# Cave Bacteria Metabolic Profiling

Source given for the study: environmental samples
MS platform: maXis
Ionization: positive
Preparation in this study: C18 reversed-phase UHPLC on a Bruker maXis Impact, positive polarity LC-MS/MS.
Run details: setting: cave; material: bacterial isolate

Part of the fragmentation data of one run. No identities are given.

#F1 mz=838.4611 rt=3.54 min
Major, >15%: 230.118,337.231,365.225,594.337,595.339,609.351,838.464
Minor, <15%: 155.085,183.153,211.148,217.138,231.121,240.176,245.133,252.139,338.232,366.228,399.209,440.259,462.279,484.301,512.296,577.309,581.355,596.340,610.353,741.406,821.436

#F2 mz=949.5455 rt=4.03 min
Major, >15%: 213.124,440.250
Minor, <15%: 116.070,155.079,197.129,214.127,215.134,217.135,229.154,230.112,244.130,245.128,312.193,326.208,340.160,360.192,365.218,441.252,453.245,514.289,540.277,636.340,653.360,654.359,684.372,933.541,946.504,947.500

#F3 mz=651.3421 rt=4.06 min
Major, >15%: 212.105,229.157,244.132,309.149,440.254
Minor, <15%: 110.072,147.078,167.083,169.135,183.152,184.109,195.078,195.116,201.125,211.146,213.107,217.136,226.121,227.105,230.116,230.160,245.131,326.173,337.226,343.199,422.243,428.218,441.257

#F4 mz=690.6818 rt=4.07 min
Major, >15%: 110.072,120.082,166.062,183.150,195.115,212.142,216.101,217.085,217.136,226.121,229.158,244.131,269.109,278.151,296.162,314.137,323.176,326.208,331.164,363.183,380.173,395.230,397.169,428.218,429.220,485.242,573.318,673.348

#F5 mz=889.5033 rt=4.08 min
Major, >15%: 229.161,383.240,384.241,627.366,889.505
Minor, <15%: 136.079,155.086,217.139,230.163,235.150,245.135,246.137,252.141,263.146,286.183,337.230,360.200,365.227,385.244,399.211,479.276,507.271,530.310,604.327,628.368,629.370,661.350,790.433

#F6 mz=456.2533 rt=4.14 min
Major, >15%: 136.081,235.154
Minor, <15%: 84.085,110.077,116.074,119.054,120.085,127.092,129.108,137.086,155.087,183.157,211.157,217.144,218.140,223.168,229.164,236.157,251.158,254.225,286.188,292.138,325.178,383.244,393.202,405.225,439.211,440.216

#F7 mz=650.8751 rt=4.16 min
Major, >15%: 120.085,155.089,173.135,183.156,201.131,211.152,213.096,229.165,230.122,244.137,300.202,337.235,365.231,428.230
Minor, <15%: 110.076,136.081,169.139,195.121,197.136,217.142,226.126,231.124,235.130,245.136,252.145,266.134,331.175,594.345

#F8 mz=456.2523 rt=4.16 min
Major, >15%: 110.076,136.081,229.163,235.151,292.135,405.228
Minor, <15%: 91.058,116.075,119.054,120.086,129.106,137.083,155.086,173.094,183.158,184.082,217.143,223.162,229.106,245.133,263.146,286.185,325.180,383.244,393.204,439.212,440.214,449.227

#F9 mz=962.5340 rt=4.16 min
Major, >15%: 217.141,227.112,229.163,245.138,268.177,326.183,383.242,471.241,473.258,548.291,549.295,570.312,740.426,792.421,793.424,962.534
Minor, <15%: 199.114,215.147,230.121,244.138,322.185,415.250,445.264,571.317,627.370,641.354,741.424,887.500

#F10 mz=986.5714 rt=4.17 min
Major, >15%: 337.236,365.232,383.243,480.300,481.302,627.374,724.428,986.572
Minor, <15%: 183.157,211.151,217.142,229.163,230.121,245.137,252.145,263.148,326.219,338.238,360.204,366.235,399.217,482.307,609.361,628.374,725.432,790.446,871.503,872.505

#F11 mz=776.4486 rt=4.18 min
Major, >15%: 230.121,245.121,296.206,583.340
Minor, <15%: 119.085,120.085,169.139,197.135,217.140,246.124,298.184,331.171,342.192,355.172,395.276,397.256,427.281,430.242,455.279,472.305,496.326,584.344,608.360,626.370,707.429,708.426,725.441,726.444

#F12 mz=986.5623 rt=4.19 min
Major, >15%: 337.234,365.229,383.240,480.296,481.298,724.423,986.562
Minor, <15%: 183.155,211.151,217.140,229.161,235.150,245.135,252.140,263.147,326.218,338.237,360.201,366.230,399.214,482.301,507.277,609.358,610.363,627.370,725.428,871.493,872.503

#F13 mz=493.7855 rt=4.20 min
Major, >15%: 110.075,116.074,120.084,136.080,155.087,183.155,217.140,229.163,235.149,240.177,245.134,252.141,263.146,337.234,365.229,399.214
Minor, <15%: 86.100,127.089,129.107,137.082,184.159,211.147,218.141,226.124,244.137,338.237,342.190,371.223

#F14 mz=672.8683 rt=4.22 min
Major, >15%: 120.082,169.135,171.116,171.150,183.150,195.114,197.130,199.109,213.088,215.141,217.136,226.123,227.106,229.157,230.117,244.131,245.119,263.141,296.199,298.178,326.209,341.183,344.183,360.194,376.226,397.248,473.279,474.282

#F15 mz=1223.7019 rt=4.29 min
Major, >15%: 342.181,583.324,752.470,880.528,881.532,926.497,927.501,1223.703
Minor, <15%: 197.129,199.144,344.182,359.209,455.263,472.240,472.288,584.327,639.387,682.388,753.472,781.455,827.431,828.436,882.534,928.503,977.586,1025.559,1026.565,1221.686

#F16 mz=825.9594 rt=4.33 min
Major, >15%: 199.109,227.104,229.118,230.115,296.196,331.162,344.181,345.185,583.324,626.349,707.407,725.419
Minor, <15%: 169.133,197.129,245.125,247.131,298.176,342.180,395.265,397.245,427.269,455.266,472.289,496.314,584.326,608.340,708.409,726.424

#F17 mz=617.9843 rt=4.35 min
Major, >15%: 116.070,120.082,147.077,155.092,183.151,195.114,199.110,211.145,217.133,227.104,229.155,232.063,235.118,244.130,245.116,249.099,266.127,278.151,296.162,341.182,342.182,357.113,363.178,455.265,540.009,583.326,584.325
Minor, <15%: 209.129

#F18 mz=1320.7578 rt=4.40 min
Major, >15%: 583.321,926.495,927.500,977.579,978.592,1320.757
Minor, <15%: 86.097,169.132,197.130,229.152,230.153,245.113,296.196,326.207,358.198,360.195,395.267,492.316,527.277,705.348,736.445,827.438,849.524,928.504,979.586,1025.562,1125.604,1304.743

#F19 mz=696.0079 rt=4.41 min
Major, >15%: 110.071,120.080,155.119,173.128,183.151,195.115,198.127,200.139,215.139,226.119,229.154,235.118,245.115,263.140,278.151,296.160,308.198,323.170,331.161,342.180,360.188,367.234,413.161,428.213,429.217,493.235,583.322,690.847

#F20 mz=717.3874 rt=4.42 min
Major, >15%: 169.134,245.113,310.141,342.181,381.213,409.208,455.266,508.276,583.323
Minor, <15%: 120.081,197.129,217.134,229.153,246.117,292.128,296.196,355.161,358.213,382.214,410.209,427.271,472.289,480.281,486.270,509.281,584.326,607.347,682.391

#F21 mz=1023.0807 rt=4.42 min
Major, >15%: 263.139,360.192,361.195
Minor, <15%: 195.113,197.126,226.118,229.155,244.130,264.144,296.197,340.161,342.180,362.197,383.226,409.243,429.215,453.244,459.257,583.323,620.335,625.370,635.354,636.346,638.349,653.361,654.364,827.438,933.549

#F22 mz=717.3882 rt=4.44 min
Major, >15%: 169.134,197.128,245.114,246.117,292.129,310.140,342.181,381.213,409.208,455.265,508.276,583.323
Minor, <15%: 120.081,209.094,229.154,296.195,311.142,382.216,410.210,427.268,456.271,472.291,480.282,486.269,509.277,555.330,584.328,607.343

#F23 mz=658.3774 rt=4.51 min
Major, >15%: 110.071,120.081,147.077,183.150,195.114,199.109,211.144,217.133,227.104,229.156,244.129,245.115,269.105,278.148,296.160,308.199,341.183,342.182,343.188,363.175,395.228,397.165,427.266,455.264,485.245,583.322,584.331,638.350

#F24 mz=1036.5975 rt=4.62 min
Major, >15%: 227.102,344.181,345.185,583.325,926.496
Minor, <15%: 199.109,229.118,245.116,247.130,326.170,342.182,360.188,428.213,429.210,454.229,455.264,472.241,472.293,486.268,584.327,585.333,638.354,682.389,751.431,927.500,928.507,1025.561,1032.612

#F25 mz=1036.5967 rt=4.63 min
Major, >15%: 227.102,344.181,345.184,428.212,583.321,926.496,927.501
Minor, <15%: 199.107,211.143,229.119,230.115,242.149,247.130,314.186,326.171,342.182,427.272,429.212,454.228,455.264,456.271,472.241,472.290,473.297,584.326,751.432,928.500,1032.602

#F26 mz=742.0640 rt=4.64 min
Major, >15%: 155.120,183.114,183.148,200.138,201.125,211.147,215.144,228.134,229.153,230.113,243.126,475.239,666.017
Minor, <15%: 98.058,110.069,126.056,136.074,213.086,217.133,227.110,308.195,312.193,326.201,428.212,433.195,478.255,666.360,740.391

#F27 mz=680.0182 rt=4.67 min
Major, >15%: 110.071,120.081,169.132,183.149,195.115,198.121,205.117,211.143,226.120,227.106,229.157,244.133,245.119,263.138,266.124,296.164,315.153,323.172,327.145,363.178,405.718,410.202,419.719,430.226,527.278,528.283,567.793,628.297

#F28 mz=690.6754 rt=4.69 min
Major, >15%: 110.072,120.081,126.057,166.063,183.149,195.115,211.145,212.142,226.119,227.102,229.153,235.118,245.125,250.117,269.107,278.151,296.160,323.172,331.162,344.183,363.196,380.173,395.231,397.165,428.215,471.242,583.324,682.351

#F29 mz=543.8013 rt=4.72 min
Major, >15%: 84.044,86.097,101.075,110.071,116.070,120.058,120.081,129.063,129.103,136.076,155.082,183.149,185.092,213.090,217.133,218.090,227.119,229.155,233.138,245.130,255.112,285.192,312.155,337.219,365.226,447.220,477.251,505.249

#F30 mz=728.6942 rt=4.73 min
Major, >15%: 101.071,155.118,183.148,195.110,201.125,205.116,226.116,227.100,229.153,235.120,244.129,266.131,278.149,296.159,308.201,323.171,344.177,349.164,365.224,377.211,388.669,395.229,410.205,413.163,428.209,429.220,527.277,673.339

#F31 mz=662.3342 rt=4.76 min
Major, >15%: 147.077,244.130,269.105,278.150,296.160,341.181,342.186,380.170,397.165
Minor, <15%: 120.081,167.117,195.115,207.124,217.133,227.104,235.120,245.129,252.137,266.122,279.153,351.197,363.180,367.236,395.230,485.236,533.759,631.278,648.293

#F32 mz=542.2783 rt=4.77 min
Major, >15%: 116.072,127.088,136.078,138.133,155.083,157.133,183.149,212.137,213.088,217.133,229.154,233.139,234.141,245.127,252.135,255.112,261.132,266.126,284.158,312.152,337.220,358.188,365.215,447.223,475.218,477.259,505.257,533.248

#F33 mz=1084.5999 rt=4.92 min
Major, >15%: 227.103,229.152,326.168,344.180,345.180,365.219,537.301,577.293,583.320,584.320,638.343,834.471,926.499,927.492,1032.604
Minor, <15%: 199.111,217.128,229.122,245.127,308.165,308.195,337.226,396.276,455.261,609.339,619.342,772.398,1056.563

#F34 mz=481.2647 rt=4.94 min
Major, >15%: 110.070,115.089,129.105,188.070,205.101,481.262
Minor, <15%: 86.096,101.072,121.092,124.090,147.078,147.116,155.078,158.054,163.033,164.991,170.062,178.142,181.101,199.104,201.086,222.932,240.138,266.125,330.145,373.700,383.184,445.276

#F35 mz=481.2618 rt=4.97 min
Major, >15%: 120.081,172.096,229.153,266.153,481.263
Minor, <15%: 84.082,103.053,110.071,111.061,112.084,116.071,129.102,131.064,140.145,166.057,196.064,197.126,203.106,211.147,296.162,305.132,317.128,364.198,366.173,372.035,395.227,396.184,401.171

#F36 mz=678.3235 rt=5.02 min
Major, >15%: 110.072,120.081,183.149,195.112,205.118,211.145,226.119,266.124,278.149,323.174,325.131,326.134,353.125,354.128,363.177,395.226,527.280,628.294
Minor, <15%: 116.072,155.089,181.099,259.135,316.147,326.205,419.718,450.177,616.834,617.337

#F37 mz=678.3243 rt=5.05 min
Major, >15%: 110.072,120.083,155.094,159.114,167.119,183.151,195.113,205.120,212.137,226.119,235.118,245.127,266.124,278.150,296.163,315.154,323.169,325.130,353.124,363.178,395.230,405.723,419.717,500.239,527.284,528.284,628.296,673.335

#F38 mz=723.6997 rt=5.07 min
Major, >15%: 120.081,129.102,166.063,205.118,212.140,226.120,235.116,266.125,269.108,278.152,280.166,305.158,315.168,323.173,326.206,363.175,377.213,380.168,397.166,398.169,430.228,485.245,527.282,528.288,558.294,573.302,673.344,682.856

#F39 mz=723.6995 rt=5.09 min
Major, >15%: 84.082,101.071,110.071,118.086,120.081,159.121,195.111,198.124,205.120,226.119,269.108,296.161,323.170,324.655,326.206,363.180,367.232,395.228,397.164,398.173,406.239,410.197,430.223,527.282,528.281,624.306,673.337,674.340

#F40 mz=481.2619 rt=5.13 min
Major, >15%: 129.102,481.260
Minor, <15%: 110.072,118.067,120.082,143.001,148.066,156.083,165.016,165.107,166.057,167.081,172.093,213.084,235.120,236.138,269.105,277.178,279.079,292.102,304.169,314.986,319.390,345.096,357.777,359.159,415.226,479.242

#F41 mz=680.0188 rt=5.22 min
Major, >15%: 98.060,110.070,120.080,155.093,159.116,183.150,195.116,205.118,212.142,226.123,235.119,266.126,278.149,295.176,323.170,325.124,351.204,363.179,405.720,419.727,430.231,468.740,527.276,528.286,593.826,616.825,628.291,673.341

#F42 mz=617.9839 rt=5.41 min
Major, >15%: 110.073,120.081,147.075,155.096,213.123,227.103,235.118,244.129,266.122,278.151,341.182,342.183,363.176,468.246,475.999,540.004,558.012
Minor, <15%: 130.048,181.100,195.115,245.134,280.162,315.159,339.201,395.229,413.975,455.987,573.309

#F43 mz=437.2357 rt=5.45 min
Major, >15%: 110.071,130.065,437.235
Minor, <15%: 84.046,84.081,113.079,114.053,121.092,132.004,149.132,167.045,172.094,181.097,205.064,214.134,223.965,243.098,244.162,254.101,267.061,269.228,272.195,274.117,331.185,332.090,371.703,399.142,432.264

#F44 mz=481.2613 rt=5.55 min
Major, >15%: 110.075,481.259
Minor, <15%: 84.046,86.099,101.067,129.105,135.091,144.995,156.080,169.092,172.102,177.008,186.117,211.149,212.089,229.077,239.121,254.101,263.123,266.080,314.662,325.766,351.126,374.115,383.652,402.170,416.726,466.885

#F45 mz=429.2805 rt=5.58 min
Major, >15%: 387.234,429.279
Minor, <15%: 105.069,110.071,110.097,118.088,124.112,128.948,129.101,130.088,133.067,172.096,183.181,195.113,209.971,235.122,272.050,274.159,283.158,296.042,296.177,303.923,350.664,360.651,370.183,371.693,376.692,380.231

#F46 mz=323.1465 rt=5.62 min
Major, >15%: 251.127,323.145
Minor, <15%: 84.082,111.055,115.092,117.012,120.085,138.987,144.900,171.035,172.024,182.985,183.033,184.121,186.011,197.086,212.084,213.093,217.148,223.094,225.052,246.005,250.194,254.872,258.010,260.017,265.935,278.057

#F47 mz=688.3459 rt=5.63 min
Major, >15%: 183.150,211.144,212.144,268.070,326.203,335.148,336.154,363.144,460.195
Minor, <15%: 110.074,116.071,120.079,167.107,183.095,184.151,229.157,229.201,250.064,273.094,327.208,364.151,395.082,430.084,432.723,485.209,528.990,539.313,599.280

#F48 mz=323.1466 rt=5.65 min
Major, >15%: 84.082,251.125,260.013,278.022,308.033,323.146
Minor, <15%: 86.098,97.077,110.071,158.012,162.073,175.112,181.040,183.154,187.062,192.054,201.075,207.896,213.119,222.966,243.210,248.145,249.110,252.130,253.082,257.114,259.090,302.103

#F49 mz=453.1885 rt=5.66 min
Major, >15%: 129.103,158.084,186.111,216.127,229.151,251.080,451.224,453.188
Minor, <15%: 82.051,84.081,88.043,101.075,110.049,130.105,136.038,142.088,165.088,178.939,192.153,213.970,219.080,231.052,236.087,250.118,261.040,267.122,354.105,369.057

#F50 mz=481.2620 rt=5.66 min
Major, >15%: 172.099,481.262
Minor, <15%: 87.045,119.081,130.088,156.076,157.111,172.959,174.899,195.157,210.088,210.844,211.142,217.067,235.122,237.236,254.100,256.092,273.081,313.214,352.152,359.196,363.113,367.200,385.703,392.125,396.174,414.498

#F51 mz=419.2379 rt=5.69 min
Major, >15%: 419.240
Minor, <15%: 86.097,98.060,110.070,112.090,130.086,133.077,136.075,143.044,147.107,149.025,156.078,159.073,172.108,189.098,209.151,225.144,258.148,283.168,285.162,291.206,299.173,301.129,313.223,314.116,330.061,379.068,388.014
